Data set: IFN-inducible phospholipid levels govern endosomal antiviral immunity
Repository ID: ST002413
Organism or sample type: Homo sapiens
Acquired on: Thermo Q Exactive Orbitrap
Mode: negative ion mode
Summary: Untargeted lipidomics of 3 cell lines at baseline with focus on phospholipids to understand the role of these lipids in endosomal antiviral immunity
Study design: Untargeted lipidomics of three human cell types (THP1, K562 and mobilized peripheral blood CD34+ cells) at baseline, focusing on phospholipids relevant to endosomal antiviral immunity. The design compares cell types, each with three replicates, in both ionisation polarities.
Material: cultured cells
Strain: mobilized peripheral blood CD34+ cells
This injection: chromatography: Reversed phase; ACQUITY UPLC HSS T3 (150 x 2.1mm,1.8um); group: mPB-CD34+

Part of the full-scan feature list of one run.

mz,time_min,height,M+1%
261.136,1.33,8.1e3,-
302.964,1.33,8.1e3,-
168.078,1.33,6.9e3,-
202.109,1.33,6.8e3,-
150.056,1.33,6.1e3,-
152.071,1.33,5.8e3,-
352.980,1.33,5.7e3,-
174.934,1.33,5.2e3,-
159.975,1.35,1.4e4,-
169.098,1.35,1.4e4,-
183.103,1.35,1.3e4,-
241.120,1.35,9.1e3,-
170.118,1.35,7.0e3,-
201.113,1.35,6.3e3,-
289.947,1.35,5.3e3,-
199.109,1.35,4.8e3,-
658.896,1.37,4.6e3,-
153.055,1.37,4.3e3,-
167.107,1.37,4.1e3,-
579.174,1.38,1.7e4,-
316.979,1.38,9.0e3,-
269.177,1.38,4.6e3,-
221.082,1.41,1.6e4,-
153.103,1.42,3.0e4,-
159.939,1.42,1.3e4,-
187.134,1.42,1.3e4,-
448.841,1.42,4.2e3,-
165.103,1.43,6.8e3,-
161.935,1.43,6.7e3,-
213.125,1.44,4.6e3,-
242.185,1.44,4.4e3,-
207.125,1.44,4.0e3,-
214.153,1.46,4.5e3,-
263.152,1.46,3.7e3,-
460.794,1.46,5.9e3,-
283.167,1.46,4.7e3,-
164.046,1.46,4.2e3,-
444.905,1.46,3.9e3,-
587.310,1.48,9.4e3,-
255.074,1.48,3.9e3,-
208.849,1.49,4.6e3,-
416.830,1.49,1.2e4,-
278.860,1.49,1.0e4,-
422.921,1.49,5.3e3,-
356.892,1.50,6.6e3,-
239.068,1.50,5.2e3,-
544.776,1.50,4.1e3,-
522.794,1.51,8.0e3,-
438.812,1.51,6.4e3,-
255.248,1.51,4.8e3,-
396.827,1.51,4.0e3,-
334.826,1.52,5.1e3,-
536.789,1.52,4.8e3,-
222.089,1.52,3.7e3,-
193.087,1.53,3.9e3,-
268.237,1.53,3.8e3,-
558.771,1.54,6.5e3,-
209.155,1.55,6.4e3,-
209.119,1.55,4.5e3,-
447.136,1.55,4.2e3,-
295.913,1.55,4.0e3,-
432.804,1.55,3.9e3,-
678.729,1.55,3.8e3,-
296.870,1.56,6.2e3,-
252.136,1.56,5.5e3,-
374.845,1.57,4.5e3,-
342.914,1.57,4.2e3,-
276.885,1.57,4.0e3,-
478.831,1.58,1.6e4,-
174.947,1.58,7.5e3,-
598.789,1.58,7.0e3,-
554.825,1.58,5.7e3,-
472.822,1.58,5.1e3,-
494.804,1.58,5.0e3,-
195.078,1.58,4.6e3,-
281.897,1.58,4.5e3,-
344.930,1.58,4.2e3,-
243.197,1.58,4.1e3,-
718.748,1.58,4.1e3,-
205.160,1.58,3.9e3,-
243.136,1.58,3.8e3,-
620.771,1.59,6.3e3,-
239.141,1.59,5.2e3,-
576.807,1.60,8.8e3,-
674.784,1.61,3.9e3,-
434.866,1.61,1.0e4,-
418.827,1.61,4.0e3,-
456.849,1.62,1.8e4,-
255.220,1.62,5.7e3,-
386.944,1.62,4.4e3,-
394.848,1.64,1.2e4,-
318.878,1.64,1.5e4,-
320.849,1.64,4.1e3,-
156.056,1.64,4.0e3,-
180.103,1.64,3.9e3,-
352.863,1.65,5.2e3,-
418.882,1.65,5.2e3,-
153.103,1.66,3.0e4,-
217.110,1.66,1.3e4,-
308.163,1.66,3.7e3,-
329.198,1.67,8.2e3,-
271.193,1.67,4.4e3,-
536.789,1.67,4.0e3,-
298.248,1.67,4.0e3,-
150.889,1.68,1.0e4,-
255.247,1.68,5.2e3,-
299.260,1.68,4.8e3,-
696.765,1.68,4.2e3,-
179.857,1.68,4.2e3,-
256.877,1.68,4.1e3,-
256.201,1.68,3.9e3,-
225.150,1.69,1.7e4,-
218.987,1.69,1.3e4,-
262.977,1.69,8.7e3,-
201.150,1.70,9.0e3,-
312.836,1.70,4.3e3,-
252.897,1.70,4.2e3,-
458.922,1.70,4.0e3,-
244.121,1.70,3.9e3,-
601.326,1.71,2.7e4,40
248.141,1.71,8.9e3,-
263.152,1.71,6.6e3,-
338.837,1.71,4.8e3,-
198.906,1.71,4.4e3,-
251.203,1.71,4.3e3,-
233.105,1.71,4.1e3,-
295.229,1.72,5.4e3,-
275.152,1.72,4.4e3,-
532.843,1.72,4.0e3,-
1365.977,1.73,4.4e3,-
250.146,1.73,4.3e3,-
237.187,1.73,4.2e3,-
165.078,1.73,4.2e3,-
376.918,1.74,7.6e3,-
213.125,1.74,5.3e3,-
255.161,1.74,4.7e3,-
152.035,1.74,4.1e3,-
299.084,1.75,7.5e3,-
506.903,1.75,5.1e3,-
336.880,1.76,7.5e3,-
228.169,1.76,5.5e3,-
268.193,1.76,4.8e3,-
167.107,1.76,4.3e3,-
1380.995,1.76,3.9e3,-
314.907,1.77,1.4e4,-
181.947,1.77,7.4e3,-
437.854,1.77,4.3e3,-
459.920,1.77,4.2e3,-
311.137,1.77,3.8e3,-
271.942,1.78,3.9e3,-
354.853,1.79,5.1e3,-
156.103,1.79,3.7e3,-
257.177,1.79,1.5e4,-
160.976,1.79,5.5e3,-
412.884,1.79,3.8e3,-
152.886,1.81,4.1e3,-
255.248,1.82,5.1e3,-
206.981,1.82,4.4e3,-
210.125,1.82,7.4e3,-
182.082,1.82,7.0e3,-
190.986,1.82,4.1e3,-
228.161,1.82,4.0e3,-
153.103,1.83,2.8e4,-
193.110,1.83,6.2e3,-
236.949,1.83,6.2e3,-
242.185,1.83,4.5e3,-
289.168,1.83,4.4e3,-
178.859,1.84,1.6e4,-
174.861,1.84,1.4e4,-
176.859,1.84,1.1e4,-
183.067,1.84,4.5e3,-
188.010,1.85,4.1e3,-
178.087,1.85,3.7e3,-
253.145,1.85,2.2e4,-
209.155,1.85,2.0e4,-
380.176,1.85,2.0e4,-
196.895,1.85,1.6e4,-
243.125,1.85,5.9e3,-
193.087,1.85,4.9e3,-
212.911,1.86,1.5e4,-
212.104,1.86,1.0e4,-
362.902,1.86,5.9e3,-
161.083,1.86,4.7e3,-
221.082,1.86,4.4e3,-
232.110,1.86,4.0e3,-
183.114,1.87,1.9e4,-
255.247,1.87,4.8e3,-
195.139,1.87,4.6e3,-
284.163,1.87,4.5e3,-
164.071,1.87,4.4e3,-
179.860,1.88,9.5e3,-
179.094,1.88,7.2e3,-
221.105,1.88,5.9e3,-
199.109,1.88,5.5e3,-
251.116,1.88,4.6e3,-
373.012,1.88,3.9e3,-
187.062,1.88,3.9e3,-
186.078,1.89,4.5e3,-
175.087,1.89,4.4e3,-
285.208,1.90,4.6e3,-
214.847,1.90,4.6e3,-
222.089,1.90,4.3e3,-
197.082,1.90,4.3e3,-
182.857,1.91,7.1e3,-
168.066,1.91,5.5e3,-
437.854,1.92,5.4e3,-
188.866,1.93,6.0e3,-
316.855,1.94,4.7e3,-
188.093,1.94,4.0e3,-
210.849,1.95,7.9e3,-
255.247,1.95,5.0e3,-
178.943,1.95,4.8e3,-
211.851,1.95,3.8e3,-
289.947,1.95,3.8e3,-
168.920,1.95,3.8e3,-
325.313,1.96,5.4e3,-
239.068,1.96,4.0e3,-
228.161,1.96,3.7e3,-
353.871,1.97,4.2e3,-
250.157,1.98,7.2e3,-
214.906,1.98,6.3e3,-
273.847,1.98,5.8e3,-
255.247,1.98,4.7e3,-
212.130,1.98,4.4e3,-
186.114,1.98,4.3e3,-
211.063,1.98,4.0e3,-
598.789,1.98,4.0e3,-
237.150,1.99,4.1e3,-
270.147,2.00,6.5e3,-
156.056,2.00,4.1e3,-
277.168,2.00,3.7e3,-
153.103,2.01,3.4e4,-
269.152,2.01,1.0e4,-
272.849,2.01,6.8e3,-
229.181,2.01,4.9e3,-
294.147,2.02,3.9e3,-
226.120,2.02,3.9e3,-
154.947,2.02,3.7e3,-
182.861,2.02,9.4e3,-
209.850,2.02,7.2e3,-
206.851,2.02,6.1e3,-
236.141,2.03,1.3e4,-
192.114,2.03,1.2e4,-
178.884,2.03,7.1e3,-
243.136,2.03,5.8e3,-
185.093,2.03,5.6e3,-
180.114,2.03,5.5e3,-
371.824,2.03,5.4e3,-
171.114,2.03,5.2e3,-
1365.977,2.03,4.8e3,-
298.248,2.03,4.6e3,-
187.062,2.03,4.4e3,-
198.078,2.03,4.1e3,-
246.126,2.03,4.0e3,-
189.078,2.05,9.6e3,-
234.125,2.05,8.2e3,-
166.062,2.05,6.2e3,-
289.168,2.05,5.6e3,-
186.122,2.05,4.6e3,-
207.125,2.05,4.3e3,-
238.157,2.05,4.2e3,-
205.099,2.05,3.8e3,-
356.848,2.06,4.7e3,-
309.281,2.06,4.1e3,-
296.870,2.06,4.1e3,-
177.860,2.07,1.4e4,-
171.077,2.07,5.5e3,-
214.852,2.07,4.9e3,-
208.849,2.07,4.9e3,-
270.976,2.07,4.0e3,-
266.152,2.07,4.1e3,-
167.071,2.08,5.9e3,-
211.109,2.09,1.8e4,-
202.099,2.09,9.6e3,-
193.098,2.09,8.1e3,-
219.126,2.09,7.1e3,-
161.083,2.09,4.1e3,-
180.859,2.10,2.3e4,-
205.110,2.10,1.6e4,-
230.140,2.10,1.2e4,-
206.094,2.10,9.4e3,-
152.082,2.10,7.7e3,-
177.078,2.10,7.0e3,-
168.114,2.10,6.3e3,-
191.083,2.10,5.4e3,-
255.247,2.10,5.0e3,-
291.009,2.10,4.9e3,-
224.105,2.10,4.9e3,-
210.932,2.10,4.8e3,-
183.067,2.10,4.4e3,-
312.836,2.10,4.1e3,-
177.103,2.11,6.8e3,-
189.864,2.11,6.3e3,-
244.121,2.11,4.8e3,-
287.152,2.11,4.5e3,-
180.103,2.11,4.4e3,-
308.163,2.11,4.4e3,-
198.089,2.11,4.3e3,-
296.163,2.11,4.1e3,-
294.147,2.11,4.1e3,-
229.120,2.11,3.9e3,-
445.904,2.12,4.4e3,-
281.897,2.12,4.3e3,-
251.202,2.12,4.0e3,-
239.068,2.12,3.7e3,-
295.265,2.13,4.4e3,-
212.850,2.14,1.1e4,-
274.905,2.14,5.5e3,-
205.160,2.14,4.7e3,-
155.046,2.14,3.7e3,-
195.103,2.15,5.9e3,-
416.024,2.15,5.6e3,-
218.094,2.15,5.2e3,-
160.976,2.15,6.8e3,-
221.130,2.15,6.7e3,-
195.078,2.15,4.7e3,-
334.901,2.15,3.9e3,-
293.177,2.15,3.8e3,-
153.103,2.16,3.1e4,12
354.853,2.16,5.0e3,-
252.897,2.16,5.0e3,-
440.949,2.16,4.8e3,-
170.093,2.16,4.1e3,-
205.098,2.16,3.7e3,-
165.055,2.17,4.4e3,-
241.110,2.17,4.0e3,-
434.867,2.17,3.8e3,-
343.214,2.18,1.8e4,-
250.121,2.18,1.0e4,-
231.126,2.18,8.6e3,-
264.136,2.18,4.6e3,-
156.103,2.18,4.4e3,-
198.078,2.18,3.9e3,-
169.062,2.19,6.8e3,-
156.981,2.19,4.4e3,-
232.110,2.19,4.2e3,-
280.922,2.19,3.9e3,-
265.218,2.19,4.2e3,-
311.137,2.19,4.2e3,-
167.107,2.19,3.9e3,-
203.094,2.20,1.3e4,-
160.051,2.20,5.2e3,-
238.157,2.20,5.2e3,-
202.109,2.20,4.4e3,-
204.941,2.20,4.4e3,-
187.062,2.20,3.7e3,-
593.132,2.22,4.8e3,-
198.906,2.22,4.6e3,-
331.001,2.22,3.8e3,-
215.166,2.24,1.2e4,-
1281.002,2.24,4.8e3,-
237.872,2.24,3.7e3,-
254.960,2.26,8.2e3,-
225.062,2.26,8.2e3,-
166.040,2.26,7.9e3,-
229.181,2.26,4.0e3,-
223.029,2.27,2.4e4,-
213.909,2.27,2.0e4,-
338.837,2.27,5.5e3,-
150.009,2.27,4.7e3,-
152.035,2.27,3.7e3,-
437.854,2.28,5.2e3,-
320.915,2.28,4.2e3,-
246.961,2.28,4.1e3,-
255.161,2.28,3.8e3,-
289.947,2.29,4.2e3,-
226.120,2.29,3.9e3,-
166.098,2.29,1.5e4,-
229.110,2.29,9.5e3,-
197.130,2.29,7.5e3,-
165.019,2.29,6.4e3,-
275.152,2.29,5.2e3,-
199.893,2.29,4.9e3,-
292.916,2.29,4.5e3,-
190.888,2.29,3.8e3,-
268.984,2.30,3.0e4,-
312.974,2.30,1.6e4,-
246.982,2.32,5.4e3,-
280.899,2.32,4.1e3,-
221.964,2.32,3.7e3,-
192.959,2.33,5.7e3,-
152.046,2.33,5.3e3,-
222.961,2.35,4.2e3,-
247.121,2.36,6.5e3,-
298.248,2.36,5.1e3,-
252.136,2.36,4.6e3,-
296.887,2.37,5.2e3,-
314.898,2.37,4.4e3,-
171.027,2.37,4.2e3,-
239.068,2.37,4.1e3,-
155.046,2.37,3.9e3,-
1380.995,2.37,3.9e3,-
197.082,2.38,4.0e3,-
237.972,2.38,3.8e3,-
153.103,2.39,3.1e4,-
209.130,2.39,1.1e4,-
294.915,2.39,7.1e3,-
344.930,2.39,4.7e3,-
233.868,2.39,4.1e3,-
177.067,2.39,3.9e3,-
